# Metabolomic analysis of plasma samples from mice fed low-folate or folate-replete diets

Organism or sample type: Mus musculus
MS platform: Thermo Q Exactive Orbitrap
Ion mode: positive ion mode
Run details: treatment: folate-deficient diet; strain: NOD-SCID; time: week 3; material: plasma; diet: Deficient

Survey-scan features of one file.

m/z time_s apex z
130.098 595 5.1e5 -
409.172 595 4.2e5 -
107.065 595 3.7e5 -
158.093 595 3.0e5 -
968.808 595 2.7e5 -
783.630 595 2.4e5 -
212.178 595 2.1e5 -
418.254 595 2.0e5 -
395.161 595 1.7e5 -
387.190 597 7.4e5 -
262.050 597 6.6e5 -
160.074 597 6.1e5 -
279.186 597 6.0e5 2
351.198 597 4.4e5 -
153.071 597 3.4e5 -
181.058 597 2.8e5 -
873.827 597 2.6e5 -
832.582 597 2.3e5 -
186.124 597 2.1e5 -
212.109 597 2.0e5 -
822.908 597 1.9e5 -
125.090 597 1.3e5 -
133.097 598 7.0e5 -
200.103 598 6.9e5 -
249.108 598 5.9e5 -
142.050 598 3.0e5 -
873.428 598 2.9e5 -
199.082 598 2.6e5 -
153.063 598 2.1e5 -
332.193 598 1.8e5 -
236.041 598 1.8e5 -
158.118 598 1.5e5 -
159.023 599 3.4e5 -
970.364 599 3.2e5 -
214.155 599 2.9e5 -
254.080 599 2.5e5 -
680.013 599 2.5e5 -
123.964 599 2.0e5 -
176.055 599 1.9e5 -
125.000 599 1.7e5 -
246.145 600 2.6e5 -
290.269 600 1.7e5 -
231.124 600 1.2e5 -
873.627 601 2.4e5 -
357.122 601 2.2e5 -
285.119 603 4.4e5 -
228.196 603 4.0e5 -
803.410 603 1.9e5 -
744.632 604 2.3e5 -
121.045 604 2.1e5 -
92.046 605 3.6e5 -
103.955 605 3.6e5 -
183.019 605 3.4e5 -
178.009 605 3.1e5 -
184.058 605 2.4e5 -
853.431 605 2.3e5 -
116.034 605 1.6e5 -
98.060 605 1.4e5 -
164.067 606 1.2e5 -
219.098 606 1.1e5 -
714.329 607 2.4e5 -
241.154 607 1.5e5 -
789.413 607 1.4e5 -
168.069 608 5.7e5 -
173.021 608 5.2e5 -
744.679 608 2.0e5 -
860.809 608 1.6e5 -
97.991 608 1.4e5 -
333.140 608 1.4e5 -
205.086 608 1.1e5 -
250.999 608 1.1e5 -
195.003 610 4.8e5 -
381.079 610 3.8e5 -
98.984 610 3.0e5 -
270.101 610 3.0e5 -
576.193 610 2.7e5 -
145.986 610 2.5e5 -
216.985 610 2.2e5 -
823.014 610 1.9e5 -
272.980 610 1.4e5 -
810.350 610 1.3e5 -
154.044 610 8.8e4 -
123.040 611 3.4e5 -
393.100 611 2.5e5 -
325.112 611 1.9e5 -
388.144 612 1.2e5 -
310.113 613 3.7e5 -
751.595 613 1.5e5 -
271.104 613 1.4e5 -
893.290 613 1.3e5 -
853.307 614 1.7e5 -
131.118 614 1.3e5 -
119.090 614 8.5e4 -
286.151 616 4.9e5 -
260.070 616 3.3e5 -
445.164 616 1.6e5 -
235.913 617 8.4e5 -
316.186 617 6.2e5 -
744.535 617 2.4e5 -
714.420 617 2.4e5 -
168.138 617 2.1e5 -
203.053 617 2.1e5 -
292.102 617 1.7e5 -
320.082 617 1.5e5 -
189.160 617 1.3e5 -
710.738 618 2.4e5 -
290.020 618 1.9e5 -
683.574 618 9.9e4 -
126.066 618 8.8e4 -
314.074 619 2.5e5 -
193.134 619 1.6e5 -
251.054 619 1.5e5 -
301.179 619 1.3e5 -
826.115 619 1.3e5 -
192.032 620 5.4e5 -
216.014 620 4.0e5 -
234.025 620 2.2e5 -
853.431 620 2.1e5 -
237.996 620 1.7e5 -
105.104 620 1.5e5 -
213.123 620 1.1e5 -
142.050 620 1.1e5 -
146.027 622 2.9e5 -
744.586 622 2.6e5 -
188.056 622 2.0e5 -
396.915 622 2.0e5 -
233.150 622 1.9e5 -
227.064 622 1.9e5 -
175.083 622 1.8e5 -
196.040 622 1.5e5 -
231.143 622 1.1e5 -
114.066 622 1.1e5 -
282.860 622 1.1e5 -
190.050 622 1.1e5 -
163.133 622 1.0e5 -
744.632 623 3.4e5 -
327.127 623 2.0e5 -
803.467 623 2.0e5 -
279.155 623 1.3e5 -
382.876 623 1.3e5 -
245.113 624 4.2e5 -
569.168 624 2.7e5 -
182.084 624 2.5e5 -
104.079 624 1.9e5 -
853.621 624 1.8e5 -
710.967 624 1.4e5 -
244.104 624 1.3e5 -
199.181 624 1.2e5 -
918.062 624 9.7e4 -
119.090 624 9.6e4 -
176.067 625 4.2e5 -
970.474 625 3.0e5 -
968.808 625 2.0e5 -
893.146 625 2.0e5 -
332.156 625 2.0e5 -
157.097 625 1.7e5 -
968.249 625 1.7e5 3
324.845 625 1.1e5 -
860.930 625 1.1e5 -
154.044 625 1.0e5 -
128.954 626 4.1e5 -
716.242 626 2.3e5 -
234.181 626 1.4e5 -
744.774 626 1.1e5 -
164.085 626 1.0e5 -
92.071 627 6.0e5 -
146.165 627 1.6e5 -
193.095 627 1.6e5 -
190.107 627 1.0e5 -
365.207 629 2.3e5 -
237.911 629 1.9e5 -
710.830 629 1.7e5 -
873.728 629 1.3e5 -
109.076 629 8.9e4 -
400.887 629 8.7e4 -
262.151 630 2.1e5 -
405.199 630 2.0e5 -
904.588 630 1.3e5 -
304.899 630 1.2e5 -
234.918 630 9.3e4 -
81.045 630 7.8e4 -
970.252 631 1.6e5 -
373.244 631 1.3e5 -
261.121 631 1.1e5 -
213.123 631 9.8e4 -
277.199 631 9.1e4 -
196.145 632 4.3e5 -
192.113 632 3.4e5 -
391.960 632 1.7e5 -
212.081 632 1.6e5 -
343.234 633 3.9e5 -
200.140 633 1.8e5 -
255.064 633 1.4e5 -
744.584 635 2.9e5 -
744.488 635 1.7e5 -
123.055 635 1.7e5 -
873.427 635 1.3e5 -
82.014 635 9.0e4 -
525.211 635 8.8e4 -
393.100 635 8.2e4 -
314.123 636 5.5e5 -
331.147 636 1.5e5 -
257.074 636 1.1e5 -
683.224 636 8.0e4 -
284.121 637 7.1e5 -
212.085 637 4.5e5 -
683.474 637 3.9e5 -
231.098 637 3.6e5 -
291.155 637 3.3e5 -
683.273 637 2.3e5 -
284.995 637 2.0e5 -
803.232 637 1.4e5 -
252.048 637 1.4e5 -
679.880 637 1.2e5 -
758.775 637 1.2e5 -
205.086 637 1.1e5 -
251.041 637 1.1e5 -
300.095 637 1.0e5 -
317.180 637 9.9e4 -
171.138 637 9.7e4 -
128.071 637 9.4e4 -
245.038 638 8.2e5 -
212.106 638 4.2e5 -
267.020 638 3.5e5 -
278.987 638 2.7e5 -
164.008 638 1.1e5 -
140.082 638 8.1e4 -
271.027 639 4.9e5 -
212.085 639 4.6e5 -
151.983 639 1.1e5 -
280.696 639 1.1e5 -
759.080 641 2.6e5 3
212.176 641 2.0e5 -
142.026 641 1.9e5 -
781.913 641 1.6e5 -
854.341 641 1.6e5 -
353.191 641 1.4e5 -
247.034 641 8.4e4 -
295.150 642 7.8e5 -
190.993 642 6.5e5 -
970.587 642 1.6e5 -
750.443 642 1.5e5 -
154.086 642 1.1e5 -
287.001 642 1.0e5 -
109.076 642 9.6e4 -
190.050 642 9.5e4 -
232.140 643 5.1e5 -
298.137 643 3.8e5 -
280.194 643 3.4e5 -
759.304 643 3.0e5 -
527.158 643 2.5e5 -
683.575 643 2.2e5 -
854.216 643 2.1e5 -
683.675 643 2.0e5 -
212.974 643 1.7e5 -
190.119 643 1.3e5 -
212.127 643 9.7e4 -
781.555 643 9.1e4 -
759.191 644 3.3e5 -
873.327 644 2.5e5 -
147.113 644 1.9e5 -
873.628 644 1.6e5 -
204.134 644 1.3e5 -
219.134 645 2.9e5 -
212.015 645 1.6e5 -
744.536 645 1.4e5 -
428.275 645 9.3e4 -
156.138 645 8.3e4 -
262.103 647 8.4e5 -
787.664 647 2.1e5 -
759.529 647 2.1e5 -
893.146 647 1.9e5 -
220.925 647 1.8e5 -
308.091 648 4.7e5 -
704.577 648 3.1e5 -
814.627 648 2.6e5 1
968.361 648 2.1e5 -
221.077 648 1.3e5 -
84.508 648 1.2e5 -
314.108 649 1.7e5 -
772.583 649 1.2e5 -
87.511 649 9.9e4 -
271.176 649 9.1e4 -
800.614 650 1.7e5 -
854.091 651 2.6e5 -
853.494 651 1.4e5 -
176.961 654 5.4e5 -
132.102 654 2.7e5 -
814.684 654 2.6e5 -
266.160 654 2.3e5 -
683.174 654 1.9e5 -
90.066 654 9.6e4 -
223.075 655 3.8e5 -
683.373 655 3.0e5 -
74.060 655 2.9e5 -
853.966 655 2.4e5 -
336.894 655 2.0e5 -
627.533 655 1.4e5 -
786.657 655 1.3e5 -
414.884 655 1.0e5 -
380.857 656 3.5e5 -
262.907 656 2.1e5 -
358.876 656 1.7e5 -
524.371 656 1.6e5 -
316.894 656 1.2e5 -
278.909 657 2.2e5 -
256.928 657 2.1e5 -
254.939 657 1.7e5 -
496.339 657 1.6e5 -
803.465 657 1.4e5 -
134.118 662 3.8e5 -
310.113 663 2.1e5 -
313.175 663 1.8e5 -
142.948 664 4.6e5 -
755.237 664 2.2e5 -
316.127 664 1.9e5 -
136.022 664 1.4e5 -
444.270 664 1.2e5 -
683.272 666 2.0e5 -
300.891 668 2.3e5 -
755.493 668 2.2e5 -
755.657 668 2.0e5 -
347.180 669 5.2e5 -
822.220 669 2.9e5 -
735.671 670 5.5e5 -
248.170 670 2.1e5 -
203.007 670 1.5e5 -
811.664 671 3.1e5 -
291.155 673 3.7e5 -
295.150 674 7.6e5 -
822.279 674 5.0e5 -
212.105 674 3.3e5 -
755.742 674 2.7e5 -
734.569 674 2.5e5 -
776.650 676 4.8e5 -
735.855 676 2.6e5 -
220.925 676 2.6e5 -
270.181 676 2.4e5 -
205.118 677 3.2e5 -
234.145 677 3.1e5 -
291.130 679 4.8e5 -
755.634 679 2.8e5 -
847.164 680 5.8e5 -
735.572 680 2.1e5 -
343.233 680 1.9e5 -
254.161 682 3.8e5 -
822.249 683 4.1e5 -
776.458 683 3.2e5 -
168.138 683 1.6e5 -
776.539 684 4.6e5 -
735.751 684 4.1e5 -
229.155 684 2.7e5 -
734.569 684 2.5e5 -
800.581 684 2.0e5 -
809.587 684 1.9e5 -
735.907 686 3.3e5 -
785.650 686 2.9e5 -
755.739 687 3.1e5 -
846.979 687 2.4e5 -
221.149 690 5.9e5 -
164.930 690 2.1e5 -
267.128 692 3.2e5 -
449.077 693 7.9e5 -
798.868 693 4.4e5 -
434.106 693 1.8e5 -
735.854 694 2.8e5 -
716.906 694 2.6e5 -
734.568 694 2.4e5 -
798.783 695 5.4e5 -
164.128 696 3.3e5 -
814.686 696 1.9e5 -
755.687 697 4.6e5 -
735.645 697 2.1e5 -
277.103 699 4.7e5 -
931.647 699 3.3e5 -
392.055 699 2.0e5 -
814.630 699 1.8e5 -
822.249 701 4.6e5 -
798.636 705 2.9e5 -
822.218 707 4.0e5 -
138.055 708 2.8e5 -
262.139 708 2.6e5 -
733.418 708 1.4e5 -
807.570 709 1.3e5 -
776.818 711 1.5e5 -
755.265 711 1.1e5 -
290.087 712 2.6e5 -
809.582 712 1.7e5 -
131.107 712 1.5e5 -
158.154 712 1.3e5 -
776.677 713 4.5e5 -
673.229 713 3.7e5 -
717.040 713 2.1e5 -
755.579 714 3.8e5 -
847.039 714 2.5e5 -
157.170 717 3.6e5 -
822.157 718 2.9e5 -
901.819 718 2.2e5 -
405.199 718 1.9e5 -
735.692 719 2.4e5 -
